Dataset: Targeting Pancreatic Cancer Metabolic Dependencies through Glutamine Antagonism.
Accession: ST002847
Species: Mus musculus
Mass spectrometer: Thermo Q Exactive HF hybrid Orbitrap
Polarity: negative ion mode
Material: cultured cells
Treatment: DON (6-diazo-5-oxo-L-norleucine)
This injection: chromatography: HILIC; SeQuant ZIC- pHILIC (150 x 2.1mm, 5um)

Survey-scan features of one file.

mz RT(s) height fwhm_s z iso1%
329.2686 155 1.0e5 25 - -
750.5422 155 1.0e5 106 1 74
250.1440 155 9.1e4 22 - -
749.5294 155 9.0e4 26 - -
254.2705 155 8.5e4 19 - -
280.1359 155 7.3e4 19 - -
315.3911 155 7.2e4 37 - -
282.3672 155 6.4e4 26 - -
122.0633 155 5.9e4 7 - -
78.1086 155 5.7e4 21 - -
700.4994 155 5.1e4 21 - -
122.0301 155 5.0e4 32 - -
256.1199 155 5.0e4 18 - -
78.0689 155 5.0e4 22 - -
279.3174 155 4.8e4 19 - -
122.0522 155 4.6e4 26 - -
284.3943 155 4.1e4 14 - -
78.0894 155 4.0e4 25 - -
625.3329 155 3.8e4 11 - -
672.4949 155 3.8e4 18 - -
78.0587 155 3.5e4 28 - -
280.2270 155 3.4e4 12 - -
78.0919 156 1.5e5 19 - -
249.1486 156 1.4e5 16 - -
291.1991 156 1.4e5 20 - -
248.0790 156 1.1e5 20 - -
326.1864 156 1.1e5 22 - -
303.1374 156 9.5e4 25 - -
291.2323 156 9.3e4 20 - -
239.0662 156 8.9e4 9 - -
256.1998 156 8.4e4 20 - -
122.0283 156 8.1e4 25 - -
78.0980 156 7.8e4 13 - -
698.5105 156 6.8e4 51 - -
791.5241 156 6.7e4 29 - -
287.2581 156 6.6e4 35 - -
765.5083 156 6.3e4 34 - -
78.1090 156 6.0e4 18 - -
78.0776 156 5.6e4 18 - -
179.0552 156 5.3e4 39 - -
121.0507 156 5.0e4 22 - -
78.0755 156 4.7e4 20 - -
298.1553 156 3.4e4 9 - -
271.2272 158 1.7e5 23 - -
227.2625 158 1.7e5 13 - -
387.3101 158 1.7e5 30 - -
251.2009 158 1.6e5 22 - -
205.1589 158 1.6e5 27 - -
488.0720 158 1.6e5 21 - -
647.6158 158 1.2e5 54 - -
239.2010 158 1.2e5 13 - -
122.0392 158 1.1e5 25 - -
329.3050 158 9.2e4 35 - -
260.6374 158 9.1e4 13 - -
213.1851 158 9.1e4 20 - -
261.6450 158 8.8e4 20 - -
481.2560 158 8.1e4 24 - -
483.2712 158 7.6e4 21 - -
284.1787 158 7.2e4 13 - -
78.0696 158 7.0e4 20 - -
764.5608 158 7.0e4 30 - -
291.1593 158 6.9e4 11 - -
78.1151 158 6.5e4 21 - -
78.0788 158 5.9e4 26 - -
121.9915 158 5.8e4 17 - -
122.0367 158 5.8e4 22 - -
252.0726 158 5.0e4 11 - -
78.0778 158 4.4e4 26 - -
487.8981 158 4.1e4 32 - -
93.8206 158 4.1e4 20 - -
71.0127 158 3.9e4 24 - -
510.3187 158 3.4e4 31 - -
220.1458 160 1.9e5 16 - -
277.2168 160 1.9e5 23 - -
282.1664 160 1.6e5 25 - -
269.2119 160 1.6e5 20 - -
700.5264 160 1.4e5 134 1 54
361.2947 160 1.3e5 22 - -
78.0929 160 1.1e5 25 - -
437.2659 160 1.1e5 39 - -
726.5420 160 1.1e5 106 1 58
78.0997 160 1.0e5 15 - -
724.5258 160 1.0e5 61 - -
794.5462 160 8.9e4 10 - -
319.2267 160 8.6e4 11 - -
295.2272 160 8.5e4 26 - -
253.9915 160 8.0e4 18 - -
122.0340 160 7.8e4 13 - -
716.5207 160 7.6e4 55 - -
243.1957 160 7.3e4 23 - -
122.0238 160 6.7e4 25 - -
620.2903 160 6.7e4 24 - -
78.0960 160 6.7e4 33 - -
241.0711 160 6.2e4 20 - -
256.4829 160 6.0e4 20 - -
121.9898 160 5.7e4 17 - -
225.1486 160 5.3e4 17 - -
122.0136 160 5.1e4 16 - -
539.5219 160 5.0e4 16 - -
321.2190 160 3.9e4 16 - -
